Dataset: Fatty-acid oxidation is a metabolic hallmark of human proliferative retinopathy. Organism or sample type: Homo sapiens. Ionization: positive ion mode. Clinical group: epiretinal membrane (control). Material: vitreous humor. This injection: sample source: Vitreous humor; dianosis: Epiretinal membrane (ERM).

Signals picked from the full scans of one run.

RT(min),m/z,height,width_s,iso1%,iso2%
5.24,182.985,1.5e7,2,5,-
5.24,98.512,4.6e6,2,-,-
5.24,172.956,2.9e6,2,3,30
5.24,144.982,2.6e6,18,-,-
5.24,113.964,2.2e6,3,-,-
5.26,141.959,4.3e6,3,8,-
5.28,135.102,6.2e6,4,-,-
5.29,158.027,6.1e6,5,-,-
5.34,144.982,2.3e6,8,-,-
5.36,182.985,1.1e7,6,-,-
5.36,141.959,7.3e6,6,3,4
5.36,158.027,6.3e6,5,-,-
5.36,110.020,4.2e6,3,-,-
5.36,209.165,2.9e6,2,-,-
5.36,172.956,2.3e6,6,-,-
5.38,135.101,7.4e6,9,-,-
5.38,73.065,2.6e6,21,-,-
5.40,227.175,2.8e8,4,13,1
5.40,249.157,6.5e6,4,12,-
5.40,209.165,4.5e6,3,10,-
5.43,158.027,5.7e6,5,-,-
5.44,130.159,3.5e6,7,-,-
5.47,205.068,2.2e7,13,0,1
5.48,244.079,5.8e6,8,8,1
5.49,135.101,7.5e6,2,-,-
5.50,182.985,6.7e6,4,-,-
5.50,141.959,4.9e6,3,-,-
5.50,73.065,2.6e6,9,-,-
5.52,335.095,2.7e6,8,12,2
5.53,135.101,7.5e6,5,-,-
5.53,158.027,5.3e6,2,-,-
5.59,135.101,6.7e6,3,-,-
5.64,364.121,3.6e6,3,-,-
5.64,73.065,2.4e6,3,-,-
5.65,158.027,4.9e6,4,-,-
5.67,73.065,2.5e6,3,-,-
5.68,158.027,4.8e6,9,-,-
5.68,198.185,2.5e6,28,-,-
5.71,299.162,6.1e6,4,12,1
5.73,135.101,7.6e6,7,-,-
5.77,185.128,8.1e6,4,10,-
5.77,473.173,4.2e6,8,22,3
5.77,453.167,2.5e6,8,22,4
5.78,73.065,2.8e6,7,-,-
5.80,171.149,2.3e6,4,-,-
5.81,135.101,9.0e6,6,0,-
5.82,130.159,5.7e6,9,-,-
5.82,166.072,2.9e6,2,10,1
5.83,364.121,3.9e6,3,-,-
5.85,130.159,8.7e6,4,-,-
5.86,182.985,3.7e6,15,-,-
5.87,158.027,4.4e6,5,-,-
5.89,364.121,2.8e6,2,-,-
5.92,135.101,8.5e6,4,-,-
5.94,158.027,4.1e6,5,-,-
5.94,112.050,4.0e6,3,4,-
5.95,130.159,1.2e7,7,0,-
5.95,73.065,2.8e6,6,-,-
5.96,135.102,7.7e6,3,8,-
5.97,144.982,4.2e6,4,-,-
5.98,214.253,9.7e6,3,15,1
6.00,144.982,4.6e6,2,-,-
6.00,277.089,3.8e6,6,9,2
6.01,198.185,2.5e6,17,-,-
6.02,126.022,2.8e6,2,-,-
6.03,126.022,5.6e6,3,-,-
6.03,158.027,3.9e6,9,-,-
6.06,126.022,2.8e7,3,2,5
6.08,289.227,9.1e6,3,18,1
6.09,130.159,2.9e7,9,16,-
6.09,353.222,2.5e6,4,23,3
6.09,126.022,2.9e7,4,2,1
6.11,130.159,9.7e7,2,0,-
6.11,203.139,4.6e6,4,9,1
6.12,131.162,9.5e6,4,3,-
6.12,365.105,3.7e6,7,13,2
6.12,146.980,3.5e6,10,-,-
6.13,130.159,1.1e8,3,0,-
6.13,144.982,9.2e6,3,-,-
6.13,135.101,8.9e6,10,-,-
6.13,228.269,3.4e6,3,14,-
6.13,73.065,2.7e6,13,-,-
6.13,74.096,2.5e6,12,-,-
6.16,144.982,1.1e7,2,8,44
6.16,96.044,2.6e6,5,5,-
6.17,144.982,2.0e7,2,4,-
6.18,203.052,4.7e6,6,6,1
6.20,135.101,9.3e6,4,7,-
6.20,158.027,3.6e6,13,-,-
6.20,73.065,2.9e6,5,-,-
6.21,144.982,2.9e7,5,4,46
6.29,73.065,2.9e6,2,-,-
6.31,235.180,4.1e8,4,15,1
6.31,135.101,9.2e6,5,-,-
6.36,74.096,3.4e6,12,-,-
6.37,144.982,4.5e6,2,-,-
6.39,135.101,9.8e6,5,-,-
6.39,144.982,4.1e6,3,-,-
6.39,158.027,3.2e6,15,-,-
6.39,304.154,2.2e6,26,-,-
6.43,292.191,2.8e6,3,17,-
6.47,182.985,3.1e6,30,-,-
6.50,73.065,2.8e6,9,-,-
6.50,453.343,1.9e7,4,25,3
6.50,227.175,2.5e6,4,23,-
6.51,198.185,2.6e6,23,-,-
6.51,124.087,2.4e6,27,-,-
6.52,114.066,8.4e7,2,-,-
6.52,136.048,1.8e7,3,-,-
6.53,135.101,1.0e7,8,-,-
6.54,114.066,3.5e8,2,0,-
6.57,114.066,7.6e8,2,0,-
6.57,136.048,6.9e7,4,4,-
6.57,227.125,2.5e7,4,8,1
6.57,249.107,1.6e7,4,7,-
6.57,289.047,2.4e6,7,-,-
6.57,115.069,3.5e7,4,1,-
6.57,115.063,8.3e6,4,4,-
6.57,86.071,2.4e6,4,-,-
6.58,114.066,7.7e8,4,0,-
6.60,74.096,4.6e6,15,-,-
6.61,188.071,7.6e6,4,12,-
6.61,205.097,5.6e6,4,10,-
6.65,182.985,2.9e6,6,-,-
6.67,135.102,7.0e6,2,-,-
6.67,786.601,3.8e6,4,45,20
6.68,214.089,1.1e7,3,11,-
6.69,74.096,5.3e6,6,-,-
6.71,758.569,5.8e6,4,45,-
6.71,760.585,5.6e6,4,44,10
6.71,198.185,2.2e6,4,-,-
6.71,135.101,7.1e6,4,-,-
6.73,135.101,9.4e6,10,-,-
6.73,74.096,6.3e6,3,-,-
6.75,182.985,2.2e6,3,-,-
6.78,74.096,7.1e6,4,-,-
6.79,166.086,3.6e6,2,-,-
6.79,120.081,2.4e6,2,-,-
6.83,120.081,1.1e7,3,9,-
6.84,166.086,1.7e7,3,10,-
6.84,120.081,1.1e7,4,8,-
6.84,210.050,2.3e6,4,9,-
6.84,174.136,1.7e7,4,10,-
6.84,218.100,2.2e6,3,7,-
6.86,128.131,6.9e6,5,10,-
6.90,214.090,1.1e7,21,0,-
6.90,135.102,8.3e6,5,-,-
6.90,74.096,7.6e6,8,-,-
6.91,182.081,5.9e6,4,9,1
6.91,226.045,2.5e6,4,9,-
6.91,165.055,2.4e6,4,9,-
6.91,198.185,2.3e6,24,-,-
6.92,74.096,7.8e6,5,-,-
6.97,135.101,8.3e6,5,-,-
7.00,74.096,7.9e6,6,-,-
7.01,135.102,6.5e6,3,-,-
7.04,132.102,2.2e6,2,-,-
7.05,73.065,2.2e6,6,-,-
7.06,132.102,1.3e7,2,0,-
7.09,132.102,2.3e7,4,0,-
7.09,176.066,4.4e6,4,6,-
7.10,86.096,1.1e7,3,6,-
7.12,86.096,1.2e7,5,-,-
7.15,74.096,8.6e6,7,-,-
7.16,135.101,8.7e6,9,-,-
7.16,150.058,3.4e6,4,5,4
7.16,192.159,2.7e6,5,9,-
7.19,86.096,3.1e6,3,-,-
7.20,198.185,2.2e6,10,-,-
7.21,74.096,1.6e7,3,5,-
7.21,132.102,9.6e6,3,-,-
7.22,214.090,1.1e7,13,0,-
7.22,86.096,5.9e6,3,5,-
7.22,176.066,2.5e6,5,6,-
7.23,74.096,1.9e7,2,0,-
7.24,132.102,8.6e6,3,-,-
7.25,74.096,1.9e7,3,0,-
7.26,74.096,1.3e7,4,0,-
7.30,226.951,3.2e7,2,3,-
7.30,135.101,7.3e6,6,-,-
7.31,90.977,2.9e7,2,-,-
7.32,90.977,6.7e7,2,1,-
7.32,294.939,1.0e7,2,5,-
7.33,362.926,4.7e7,3,-,-
7.34,90.977,8.2e7,2,1,-
7.34,157.084,1.8e7,7,6,1
7.35,226.951,3.0e8,6,3,1
7.35,90.977,8.5e7,4,1,-
7.35,430.914,5.3e7,5,6,2
7.35,634.876,1.3e7,5,10,4
7.35,702.863,1.1e7,5,11,4
7.36,158.964,1.1e8,6,2,1
7.36,498.901,2.5e7,5,7,2
7.36,566.888,1.7e7,5,9,3
7.36,294.939,1.2e7,3,4,2
7.36,770.851,9.2e6,5,13,4
7.36,363.929,2.6e6,5,36,-
7.38,90.977,8.1e7,4,-,-
7.38,269.126,2.6e7,2,-,-
7.39,247.144,7.6e6,2,-,-
7.39,188.071,2.9e6,2,-,-
7.41,269.126,4.9e7,4,16,1
7.41,337.113,4.0e6,5,17,-
7.42,247.144,2.5e7,3,14,1
7.42,188.071,6.7e6,3,11,1
7.43,74.096,4.6e6,6,-,-
7.46,157.084,4.4e6,4,-,-
7.46,135.101,9.5e6,6,-,-
7.46,74.096,4.9e6,5,-,-
7.46,158.027,2.5e6,5,-,-
7.47,118.086,2.8e6,2,-,-
7.50,298.025,6.2e6,6,7,1
7.50,158.964,4.1e6,5,-,-
7.50,126.136,3.7e6,2,-,-
7.50,80.131,2.7e6,2,-,-
7.50,198.185,2.2e6,9,-,-
7.51,118.086,1.6e7,2,6,1
7.51,162.050,1.4e7,3,5,-
7.51,369.098,3.2e6,4,10,1
7.52,118.086,1.8e7,2,5,-
7.52,72.081,1.8e7,2,4,-
7.53,118.086,1.7e7,3,6,1
7.53,126.136,8.9e6,4,5,1
7.53,80.131,6.6e6,4,4,-
7.53,170.100,4.0e6,5,5,1
7.54,74.096,4.1e6,4,-,-
7.55,73.065,2.6e6,7,-,-
7.60,74.096,4.3e6,2,-,-
7.60,198.185,2.3e6,20,-,-
7.60,135.101,7.6e6,4,-,-
7.63,74.096,4.2e6,4,-,-
7.64,158.027,2.4e6,3,-,-
7.65,73.065,2.5e6,8,-,-
7.67,122.924,2.2e7,2,2,21
7.69,122.924,3.2e7,4,1,15
7.69,206.886,1.4e7,4,2,22
7.69,290.847,9.5e6,4,3,29
7.69,274.873,4.5e6,5,3,20
7.73,195.977,6.2e6,5,4,14
7.73,181.961,5.4e6,4,3,14
7.73,130.086,3.5e6,3,6,-
7.73,120.065,2.9e6,3,4,-
7.73,73.065,2.5e6,3,-,-
7.76,130.086,3.4e6,4,6,-
7.76,106.050,2.3e6,3,3,-
7.79,320.075,2.5e6,4,10,7
7.80,135.101,9.5e6,6,0,-
7.80,73.065,2.8e6,12,4,-
7.80,282.120,3.8e6,4,11,-
7.86,165.967,3.5e6,5,3,14
7.87,90.055,3.3e6,3,3,-
7.87,158.027,2.6e6,24,-,-
7.88,120.102,2.6e6,5,-,-
7.89,135.101,9.0e6,5,-,-
7.90,214.089,1.3e7,39,-,-
7.90,74.096,4.2e6,9,-,-
7.92,246.170,6.5e6,5,13,1
7.93,135.101,8.4e6,2,-,-
7.94,74.096,4.4e6,3,-,-
7.95,74.096,4.8e6,4,-,-
8.02,146.081,2.7e6,4,-,-
8.02,130.050,2.6e6,2,-,-
8.02,147.076,2.4e6,2,-,-
8.04,207.014,3.0e6,2,-,-
8.05,130.050,3.0e7,2,-,-
8.06,214.089,1.3e7,2,-,-
8.06,191.040,8.6e6,2,-,-
8.06,527.142,5.0e6,9,-,-
8.07,151.048,2.4e7,2,5,-
8.07,84.044,5.1e6,2,-,-
8.07,101.071,2.4e6,2,-,-
8.08,134.117,6.6e6,4,6,-
8.08,207.014,4.2e6,6,5,-
8.08,74.096,3.2e6,6,-,-
8.08,167.022,3.2e6,4,6,8
8.09,130.050,1.7e8,4,5,1
8.09,147.076,1.5e8,3,6,1
8.09,169.058,1.0e8,3,0,1
8.09,185.032,3.1e7,5,5,8
8.09,151.048,2.6e7,2,5,-
8.09,152.032,2.1e7,2,5,1
8.09,84.044,9.6e6,4,4,-
8.09,170.061,5.4e6,5,2,-
8.09,101.071,3.9e6,4,4,-
8.11,147.076,1.5e8,4,6,1
8.12,359.091,3.5e6,9,-,-
8.13,73.065,2.5e6,13,-,-
8.14,101.071,2.2e6,2,-,-
8.15,116.071,5.5e6,2,13,-
8.16,116.071,9.4e6,2,7,-
8.17,232.154,1.4e7,4,12,1
8.17,135.102,7.1e6,2,-,-
8.17,74.096,3.2e6,3,-,-
8.17,70.065,2.5e6,2,-,-
8.18,116.071,1.9e7,2,0,-
8.18,76.076,6.9e6,2,-,-
8.19,116.071,2.2e7,4,0,-
8.20,70.065,3.0e6,3,3,-
8.21,116.071,2.0e7,3,0,-
8.21,135.101,7.5e6,4,-,-
8.21,74.096,3.3e6,6,-,-
8.21,151.144,2.6e6,4,6,-
8.24,76.076,2.8e7,4,3,-
8.25,73.065,2.5e6,3,-,-
8.26,135.101,8.3e6,4,-,-
8.27,135.101,7.4e6,2,-,-
8.28,74.096,3.5e6,2,-,-
8.28,268.052,3.3e6,5,8,5
8.28,230.096,5.6e6,4,9,4
8.28,252.078,2.3e6,4,8,5
8.34,74.096,3.6e6,7,-,-
8.34,154.059,2.8e6,2,-,-
8.35,135.101,7.0e6,5,-,-
8.35,104.107,4.6e6,2,-,-
8.36,136.048,1.5e7,2,4,-
8.36,137.071,3.0e6,3,6,-
8.37,154.059,2.3e7,5,4,1
8.37,170.033,8.1e6,6,4,7
8.38,132.077,1.7e8,5,4,-
8.38,104.107,4.2e7,2,0,-
8.38,247.167,2.1e7,12,13,1
8.38,124.087,7.1e6,4,6,-
8.38,285.128,5.7e6,4,8,-
8.38,90.055,2.5e6,4,3,-
8.39,136.048,1.6e7,4,4,-
8.39,105.110,4.1e6,2,-,-
8.41,73.065,2.4e6,6,-,-
8.42,104.107,1.1e8,4,0,-
8.42,104.107,1.1e8,4,6,-
8.42,158.027,2.6e6,2,-,-
8.43,104.107,9.5e7,2,7,-
8.44,124.087,6.4e6,7,-,-
8.46,135.101,6.9e6,5,-,-
8.48,218.139,2.5e7,4,0,1
8.48,219.142,2.7e6,4,4,-
8.50,139.988,2.7e6,4,-,-
8.52,135.101,6.8e6,4,-,-
8.52,158.027,2.7e6,6,-,-
8.54,160.133,5.4e6,4,9,-
8.54,143.959,2.2e6,7,3,39
8.55,184.985,6.1e6,9,5,38
8.55,198.087,5.8e6,4,8,1
8.55,74.096,3.5e6,11,-,-
8.57,139.988,3.1e6,6,-,-
8.59,151.035,4.6e6,2,-,-
8.62,128.019,7.9e6,2,-,-
8.62,135.101,7.0e6,9,-,-
8.62,94.045,5.9e6,2,-,-
8.63,151.035,9.2e7,3,6,16
8.64,110.009,3.6e7,5,13,16
8.65,128.019,1.6e7,4,13,14
8.65,265.016,1.3e7,4,21,29
8.65,152.036,1.3e7,6,1,5
8.65,123.040,5.9e6,3,5,13
8.65,223.989,4.9e6,4,5,25
8.65,192.062,3.5e6,3,12,14
8.65,169.046,3.0e6,5,5,12
8.66,151.035,1.0e8,4,5,15
8.66,241.999,7.1e6,5,3,27
8.66,82.537,4.9e6,4,1,-
8.67,128.019,1.6e7,6,13,-
8.67,129.066,9.1e6,2,-,-
8.68,94.045,7.2e6,3,1,-
8.68,123.040,5.0e6,4,13,-
8.69,110.009,3.5e7,6,-,-
8.69,74.096,3.2e6,3,-,-
8.69,129.066,1.6e7,4,6,-
8.70,110.009,2.0e7,3,-,-
8.70,135.101,7.3e6,10,-,-
8.70,158.027,2.5e6,9,-,-
8.73,74.096,3.4e6,3,-,-
8.76,125.986,3.6e7,2,-,-
8.76,167.013,3.6e7,2,-,-
8.76,84.960,1.0e7,3,-,-
8.76,102.034,3.4e6,2,-,-
8.77,90.526,3.8e6,3,-,-
8.79,143.997,6.6e6,8,3,1
8.79,232.928,2.7e6,6,4,-
8.80,125.986,7.9e7,3,0,1
8.80,167.013,4.6e7,6,5,1
8.80,84.960,1.8e7,3,1,1
8.80,255.944,1.1e7,6,4,1
8.80,214.917,9.8e6,6,3,1
8.80,102.034,4.4e6,5,-,-
8.80,296.971,2.5e6,6,8,-
8.80,126.989,2.5e6,4,12,-
8.82,125.986,8.0e7,7,0,1
8.82,158.027,2.7e6,3,-,-
8.83,204.123,2.7e8,5,10,1
8.85,74.096,3.5e6,2,-,-
8.87,84.960,1.2e7,5,-,-
8.88,74.096,3.7e6,7,-,-
8.88,262.165,2.3e6,4,11,-
8.89,158.027,2.8e6,6,-,-
8.90,167.013,1.9e7,7,-,-
8.92,125.986,3.0e7,7,-,-
8.92,146.118,5.0e6,2,8,-
8.94,146.117,5.6e6,3,7,-
8.95,162.112,2.6e7,2,-,-
8.95,214.089,1.5e7,51,-,-
